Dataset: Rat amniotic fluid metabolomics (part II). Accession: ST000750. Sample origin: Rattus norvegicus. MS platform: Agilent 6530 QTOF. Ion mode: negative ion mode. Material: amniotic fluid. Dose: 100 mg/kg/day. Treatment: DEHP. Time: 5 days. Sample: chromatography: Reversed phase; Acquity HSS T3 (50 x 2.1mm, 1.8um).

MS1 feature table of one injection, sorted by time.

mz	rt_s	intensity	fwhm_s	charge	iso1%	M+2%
178.976	16	1.6e3	24	-	-	-
248.962	23	1.6e3	12	-	-	-
146.939	28	1.3e3	13	-	-	-
255.821	28	2.7e3	3	-	-	-
257.819	28	2.5e3	3	-	-	-
164.835	29	2.9e3	3	-	-	-
356.921	29	1.7e3	3	-	-	-
207.836	29	1.7e3	3	-	-	-
205.840	29	1.6e3	3	-	-	-
278.914	29	1.2e3	3	-	-	-
219.846	29	1.1e3	2	-	-	-
288.937	29	3.7e3	3	-	-	-
208.961	29	1.6e3	2	-	-	-
330.917	29	1.3e3	2	-	-	-
526.888	29	1.2e3	3	-	-	-
470.904	29	1.2e3	3	-	-	-
150.947	30	4.8e3	4	-	-	-
390.927	30	4.4e3	2	-	-	-
454.928	30	3.0e3	5	-	-	-
276.955	30	2.1e3	2	-	-	-
265.927	30	2.0e3	3	-	-	-
426.930	30	1.9e3	4	-	-	-
458.906	30	1.9e3	3	-	-	-
428.927	30	1.9e3	3	-	-	-
456.927	30	1.6e3	2	-	-	-
252.901	30	1.5e3	2	-	-	-
455.929	30	1.5e3	2	-	-	-
472.920	30	1.2e3	4	-	-	-
492.891	30	1.0e3	3	-	-	-
528.881	30	1.0e3	2	-	-	-
427.933	30	9.8e2	2	-	-	-
216.937	30	3.8e3	4	-	-	-
487.041	30	3.0e3	3	-	-	-
180.861	30	1.9e3	2	-	-	-
178.864	30	1.3e3	2	-	-	-
126.881	30	1.3e3	3	-	-	-
182.859	30	1.2e3	2	-	-	-
476.921	31	5.2e3	2	-	-	-
218.935	31	1.7e3	3	-	-	-
631.127	31	3.2e3	2	-	-	-
612.898	31	3.0e3	2	-	-	-
313.050	31	2.2e3	3	-	-	-
669.005	31	2.1e3	2	-	-	-
429.167	31	1.7e3	3	-	-	-
545.910	31	1.7e3	2	-	-	-
413.150	31	1.4e3	3	-	-	-
403.031	32	4.3e3	3	-	-	-
500.916	32	3.4e3	4	-	-	-
378.916	32	1.7e3	2	-	-	-
514.891	32	1.3e3	2	-	-	-
335.044	32	4.6e3	3	-	-	-
704.970	32	4.4e3	2	-	-	-
606.994	32	4.1e3	2	-	-	-
267.057	32	3.8e3	3	-	-	-
674.983	32	3.5e3	2	-	-	-
471.020	32	3.5e3	2	-	-	-
568.996	32	3.1e3	3	-	-	-
501.009	32	3.0e3	2	-	-	-
690.995	32	2.1e3	3	-	-	-
332.921	33	4.5e3	2	-	-	-
264.934	33	3.4e3	2	-	-	-
162.912	34	4.7e3	3	-	-	-
527.264	34	3.8e3	4	-	-	-
375.138	34	3.4e3	3	-	-	-
334.791	34	5.2e3	3	-	-	-
328.756	34	5.1e3	3	-	-	-
464.731	34	4.8e3	3	-	-	-
452.706	34	4.7e3	3	-	-	-
578.650	34	4.7e3	3	-	-	-
520.692	34	4.6e3	3	-	-	-
394.746	34	4.1e3	3	-	-	-
522.690	34	4.0e3	3	-	-	-
582.648	34	4.0e3	3	-	-	-
131.081	34	3.4e3	6	-	-	-
568.624	34	3.3e3	3	-	-	-
396.744	34	3.2e3	3	-	-	-
510.665	34	3.2e3	3	-	-	-
572.618	34	3.1e3	3	-	-	-
646.635	34	2.8e3	3	-	-	-
450.708	34	2.6e3	3	-	-	-
392.750	34	2.6e3	3	-	-	-
524.684	34	2.5e3	3	-	-	-
562.589	34	2.4e3	3	-	-	-
638.612	34	2.4e3	3	-	-	-
466.726	34	2.3e3	3	-	-	-
640.605	34	2.3e3	3	-	-	-
812.478	34	2.2e3	3	-	-	-
384.719	34	2.2e3	3	-	-	-
191.995	34	1.4e3	3	-	-	-
536.678	34	1.4e3	2	-	-	-
454.703	35	4.5e3	3	-	-	-
272.795	35	4.3e3	3	-	-	-
570.621	35	4.1e3	3	-	-	-
212.839	35	3.9e3	3	-	-	-
512.662	35	2.9e3	3	-	-	-
155.065	35	2.3e3	2	-	-	-
514.659	35	2.1e3	3	-	-	-
456.701	35	2.0e3	3	-	-	-
307.151	35	1.5e3	3	-	-	-
232.895	36	1.3e3	2	-	-	-
